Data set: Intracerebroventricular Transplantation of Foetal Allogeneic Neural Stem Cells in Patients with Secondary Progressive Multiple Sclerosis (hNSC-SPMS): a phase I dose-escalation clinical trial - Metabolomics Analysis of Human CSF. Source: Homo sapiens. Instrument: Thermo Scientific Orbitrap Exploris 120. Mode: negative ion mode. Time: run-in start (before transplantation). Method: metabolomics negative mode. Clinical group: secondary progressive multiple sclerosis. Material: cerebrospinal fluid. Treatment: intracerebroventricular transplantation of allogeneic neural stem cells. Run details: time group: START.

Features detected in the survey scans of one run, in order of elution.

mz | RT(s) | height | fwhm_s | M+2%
173.025 | 171 | 3.9e5 | 1 | -
285.065 | 171 | 3.9e5 | 2 | -
277.051 | 171 | 3.9e5 | 2 | -
321.063 | 171 | 3.6e5 | 2 | -
99.926 | 171 | 3.1e5 | 3 | -
180.034 | 171 | 2.3e5 | 6 | -
715.610 | 171 | 2.2e5 | 2 | -
161.046 | 171 | 1.8e5 | 5 | -
241.039 | 171 | 1.4e6 | 1 | -
571.513 | 171 | 8.4e5 | 1 | -
299.099 | 171 | 7.8e5 | 2 | -
155.002 | 171 | 6.2e5 | 3 | -
301.023 | 171 | 6.1e5 | 3 | -
136.863 | 171 | 5.9e5 | 5 | -
323.220 | 171 | 5.6e5 | 2 | -
74.990 | 171 | 4.3e5 | 2 | -
611.384 | 171 | 3.6e5 | 3 | -
127.001 | 171 | 3.6e5 | 2 | -
561.053 | 171 | 3.4e5 | 2 | -
225.008 | 171 | 3.4e5 | 1 | -
804.106 | 171 | 3.2e5 | 6 | -
723.108 | 171 | 3.1e5 | 2 | -
465.307 | 171 | 2.5e5 | 4 | -
275.054 | 172 | 1.1e6 | 2 | -
300.026 | 172 | 5.5e5 | 3 | -
359.084 | 172 | 3.9e5 | 2 | -
595.156 | 172 | 3.7e5 | 2 | -
419.151 | 172 | 3.0e5 | 3 | -
703.341 | 172 | 9.4e5 | 2 | -
92.022 | 172 | 7.4e5 | 2 | -
611.133 | 172 | 7.1e5 | 1 | -
612.133 | 172 | 5.3e5 | 1 | -
672.154 | 172 | 5.2e5 | 1 | -
929.133 | 172 | 4.8e5 | 2 | 99
584.079 | 172 | 2.4e5 | 5 | -
504.122 | 172 | 8.8e5 | 2 | -
550.127 | 172 | 4.8e5 | 1 | -
551.148 | 172 | 6.6e5 | 2 | -
367.262 | 172 | 6.5e5 | 2 | -
445.239 | 172 | 5.7e5 | 2 | -
136.892 | 172 | 4.4e5 | 4 | -
444.245 | 172 | 3.9e5 | 3 | -
536.381 | 172 | 2.0e5 | 2 | -
125.900 | 172 | 1.9e5 | 1 | -
221.121 | 173 | 2.8e5 | 2 | -
423.074 | 173 | 2.4e5 | 2 | -
239.077 | 173 | 8.3e5 | 9 | -
253.217 | 173 | 4.6e5 | 3 | -
805.105 | 173 | 2.5e5 | 5 | -
821.116 | 173 | 2.5e5 | 1 | -
896.204 | 173 | 2.1e5 | 1 | -
893.156 | 173 | 1.5e6 | 4 | -
534.409 | 173 | 9.7e5 | 4 | -
519.391 | 173 | 3.3e5 | 8 | -
733.065 | 173 | 2.8e5 | 1 | -
299.259 | 173 | 9.5e4 | 2 | -
126.965 | 174 | 7.1e5 | 20 | -
613.541 | 174 | 4.2e5 | 2 | -
583.494 | 174 | 2.8e5 | 2 | -
103.040 | 174 | 1.5e5 | 4 | -
618.484 | 174 | 1.5e5 | 3 | -
477.075 | 174 | 1.1e5 | 3 | -
115.040 | 174 | 9.8e4 | 12 | -
473.385 | 174 | 8.2e5 | 2 | -
701.521 | 174 | 7.1e5 | 2 | -
627.520 | 174 | 6.3e5 | 1 | -
585.510 | 174 | 4.1e5 | 3 | -
701.503 | 174 | 3.8e5 | 2 | -
803.662 | 174 | 3.5e5 | 2 | -
845.618 | 174 | 2.5e5 | 2 | -
534.355 | 174 | 2.4e5 | 2 | -
660.567 | 174 | 2.4e5 | 2 | -
846.621 | 174 | 2.3e5 | 3 | -
149.061 | 174 | 2.1e5 | 3 | -
227.202 | 174 | 2.0e5 | 2 | -
551.363 | 174 | 1.7e5 | 2 | -
329.270 | 174 | 1.1e5 | 1 | -
407.266 | 174 | 4.3e5 | 8 | -
719.514 | 174 | 1.5e5 | 1 | -
281.249 | 174 | 1.3e5 | 4 | -
430.198 | 174 | 5.0e5 | 2 | -
586.514 | 174 | 2.7e5 | 2 | -
479.338 | 174 | 1.6e5 | 2 | -
641.573 | 174 | 1.6e5 | 1 | -
557.479 | 174 | 1.4e5 | 2 | -
165.056 | 174 | 6.6e4 | 3 | -
279.233 | 175 | 1.4e6 | 1 | -
894.157 | 175 | 1.1e6 | 3 | 46
283.264 | 175 | 6.9e5 | 3 | -
533.352 | 175 | 6.2e5 | 3 | -
803.106 | 175 | 4.2e5 | 13 | -
609.510 | 175 | 4.0e5 | 1 | -
537.078 | 175 | 3.5e5 | 1 | -
617.482 | 175 | 3.5e5 | 3 | -
613.076 | 175 | 3.5e5 | 6 | -
614.076 | 175 | 2.4e5 | 2 | -
584.498 | 175 | 1.5e5 | 2 | -
121.030 | 175 | 1.5e5 | 3 | -
156.912 | 175 | 1.4e5 | 3 | -
785.670 | 175 | 9.0e4 | 2 | -
